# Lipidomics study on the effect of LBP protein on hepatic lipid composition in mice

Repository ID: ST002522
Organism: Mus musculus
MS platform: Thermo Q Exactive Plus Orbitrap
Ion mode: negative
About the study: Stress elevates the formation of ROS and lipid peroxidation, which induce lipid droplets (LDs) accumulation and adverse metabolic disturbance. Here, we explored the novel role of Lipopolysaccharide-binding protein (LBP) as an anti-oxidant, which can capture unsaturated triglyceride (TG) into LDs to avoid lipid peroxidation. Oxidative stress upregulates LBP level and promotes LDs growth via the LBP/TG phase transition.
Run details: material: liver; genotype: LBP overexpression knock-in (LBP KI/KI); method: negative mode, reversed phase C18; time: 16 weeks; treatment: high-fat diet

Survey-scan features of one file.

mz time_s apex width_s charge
670.8008 1230 7.4e4 18 -
647.8557 1230 6.6e4 19 -
737.7947 1230 6.3e4 19 -
472.8664 1230 6.2e4 12 -
527.8681 1230 5.9e4 23 -
579.8376 1230 5.1e4 23 -
352.9096 1230 4.2e4 10 -
850.8139 1231 2.5e5 18 -
580.8630 1231 2.2e5 22 -
648.8502 1231 1.9e5 19 -
537.8980 1231 1.5e5 22 -
679.8447 1231 1.2e5 29 -
602.8138 1231 9.3e4 25 -
588.8206 1231 9.3e4 29 -
501.8597 1231 7.7e4 31 -
655.8265 1231 6.3e4 27 -
452.8446 1232 8.8e4 38 -
847.8072 1232 8.6e4 23 -
732.8156 1232 6.9e4 25 -
587.8396 1232 6.8e4 32 -
833.7855 1232 6.1e4 16 -
935.7895 1232 6.0e4 19 -
250.9628 1232 5.7e4 30 -
726.7935 1232 5.2e4 8 -
711.8340 1234 1.9e5 23 -
779.8207 1234 1.7e5 17 -
376.9007 1234 1.6e5 23 -
791.8005 1234 8.9e4 15 -
911.8017 1234 8.8e4 18 -
674.8294 1234 7.9e4 12 -
723.8139 1234 7.7e4 29 -
343.9925 1234 7.5e4 21 -
637.8321 1234 7.2e4 15 -
652.8088 1234 5.3e4 7 -
596.8366 1234 5.0e4 22 -
501.8827 1234 4.8e4 15 -
243.1949 1234 4.5e4 8 -
775.8270 1235 1.8e5 21 -
747.8327 1235 1.4e5 22 -
784.8253 1235 1.4e5 19 -
